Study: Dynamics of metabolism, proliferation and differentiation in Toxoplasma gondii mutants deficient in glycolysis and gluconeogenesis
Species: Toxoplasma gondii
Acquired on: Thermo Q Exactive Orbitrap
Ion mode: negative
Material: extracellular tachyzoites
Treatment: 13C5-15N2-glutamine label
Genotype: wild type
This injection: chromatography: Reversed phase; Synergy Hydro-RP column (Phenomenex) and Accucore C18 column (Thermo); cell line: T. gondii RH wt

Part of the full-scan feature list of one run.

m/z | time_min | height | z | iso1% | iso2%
232.000 | 1.56 | 5.2e6 | - | - | -
266.804 | 1.56 | 3.4e6 | - | - | -
134.048 | 1.56 | 3.2e6 | - | - | -
212.015 | 1.56 | 2.7e6 | - | - | -
414.962 | 1.56 | 1.6e6 | - | - | -
291.956 | 1.56 | 1.6e6 | - | - | -
530.879 | 1.56 | 1.3e6 | - | - | -
586.841 | 1.56 | 1.3e6 | - | - | -
673.046 | 1.56 | 9.0e5 | - | - | -
644.800 | 1.56 | 7.8e5 | - | - | -
324.763 | 1.56 | 6.5e5 | - | - | -
720.729 | 1.56 | 5.1e5 | - | - | -
778.688 | 1.56 | 5.1e5 | - | - | -
346.006 | 1.56 | 5.1e5 | - | - | -
645.985 | 1.56 | 5.1e5 | - | - | -
423.848 | 1.56 | 4.4e5 | - | - | -
231.003 | 1.56 | 4.1e5 | - | - | -
174.041 | 1.56 | 1.5e6 | - | - | -
347.918 | 1.56 | 1.1e6 | - | - | -
284.775 | 1.57 | 1.3e6 | - | - | -
500.171 | 1.57 | 6.5e5 | - | - | -
532.876 | 1.57 | 4.7e5 | - | - | -
257.063 | 1.57 | 4.1e5 | - | - | -
497.173 | 1.57 | 3.8e7 | - | - | -
412.965 | 1.57 | 4.8e6 | - | - | -
458.182 | 1.57 | 4.3e6 | 1 | 17 | -
239.095 | 1.57 | 1.5e6 | - | - | -
364.116 | 1.57 | 1.3e6 | - | - | -
327.946 | 1.57 | 1.1e6 | - | - | -
671.049 | 1.57 | 8.5e5 | - | - | -
492.081 | 1.57 | 8.2e5 | - | - | -
299.043 | 1.57 | 7.6e5 | - | - | -
413.157 | 1.57 | 7.5e5 | - | - | -
646.797 | 1.57 | 7.3e5 | - | - | -
488.895 | 1.57 | 7.1e5 | - | - | -
578.291 | 1.57 | 5.9e5 | - | - | -
151.075 | 1.57 | 5.8e5 | - | - | -
602.815 | 1.57 | 5.6e5 | - | - | -
609.996 | 1.57 | 4.9e5 | - | - | -
384.088 | 1.57 | 4.9e5 | - | - | -
327.135 | 1.57 | 4.3e5 | - | - | -
209.027 | 1.57 | 4.2e5 | - | - | -
530.069 | 1.57 | 4.2e5 | - | - | -
152.059 | 1.58 | 3.0e7 | - | - | -
268.801 | 1.58 | 5.5e6 | - | - | -
410.968 | 1.58 | 4.6e6 | - | - | -
267.990 | 1.58 | 2.1e6 | - | - | -
555.131 | 1.58 | 2.1e6 | - | - | -
326.760 | 1.58 | 1.1e6 | - | - | -
354.013 | 1.58 | 9.7e5 | - | - | -
370.980 | 1.58 | 8.5e5 | - | - | -
407.873 | 1.58 | 8.2e5 | - | - | -
546.853 | 1.58 | 6.7e5 | - | - | -
762.714 | 1.58 | 6.7e5 | - | - | -
502.633 | 1.58 | 6.6e5 | - | - | -
386.716 | 1.58 | 5.9e5 | - | - | -
237.195 | 1.58 | 5.9e5 | - | - | -
474.965 | 1.58 | 5.8e5 | - | - | -
474.917 | 1.58 | 5.8e5 | - | - | -
305.933 | 1.58 | 5.3e5 | - | - | -
706.752 | 1.58 | 5.0e5 | - | - | -
469.929 | 1.58 | 5.0e5 | - | - | -
501.822 | 1.58 | 4.7e5 | - | - | -
430.936 | 1.58 | 4.6e5 | - | - | -
267.066 | 1.58 | 4.6e5 | - | - | -
205.001 | 1.58 | 4.2e5 | - | - | -
346.056 | 1.58 | 4.1e5 | - | - | -
233.997 | 1.58 | 1.7e6 | - | - | -
298.051 | 1.58 | 1.7e6 | - | - | -
215.032 | 1.58 | 1.5e6 | - | - | -
124.006 | 1.58 | 1.2e6 | - | - | -
328.757 | 1.58 | 9.4e5 | - | - | -
139.983 | 1.58 | 7.9e5 | - | - | -
405.877 | 1.58 | 6.8e5 | - | - | -
247.974 | 1.58 | 6.5e5 | - | - | -
702.758 | 1.58 | 5.8e5 | - | - | -
133.026 | 1.58 | 4.9e5 | - | - | -
150.052 | 1.58 | 4.5e5 | - | - | -
209.015 | 1.58 | 4.2e5 | - | - | -
188.049 | 1.58 | 2.0e6 | - | - | -
190.046 | 1.58 | 7.3e5 | - | - | -
196.061 | 1.58 | 5.7e5 | - | - | -
384.719 | 1.58 | 5.7e5 | - | - | -
444.674 | 1.58 | 5.1e5 | - | - | -
500.636 | 1.58 | 4.5e5 | - | - | -
236.988 | 1.59 | 5.3e5 | - | - | -
312.095 | 1.59 | 1.1e6 | - | - | -
471.190 | 1.59 | 5.1e5 | - | - | -
504.189 | 1.60 | 3.9e6 | 1 | 22 | -
195.050 | 1.60 | 2.5e6 | - | - | -
137.026 | 1.60 | 1.8e6 | - | - | -
419.171 | 1.60 | 1.5e6 | - | - | -
185.092 | 1.60 | 1.3e6 | - | - | -
729.007 | 1.60 | 6.3e5 | - | - | -
237.191 | 1.60 | 6.2e5 | - | - | -
471.926 | 1.60 | 5.1e5 | - | - | -
643.989 | 1.60 | 4.0e5 | - | - | -
481.161 | 1.60 | 1.4e6 | - | - | -
137.040 | 1.60 | 1.3e6 | - | - | -
171.077 | 1.60 | 1.1e6 | - | - | -
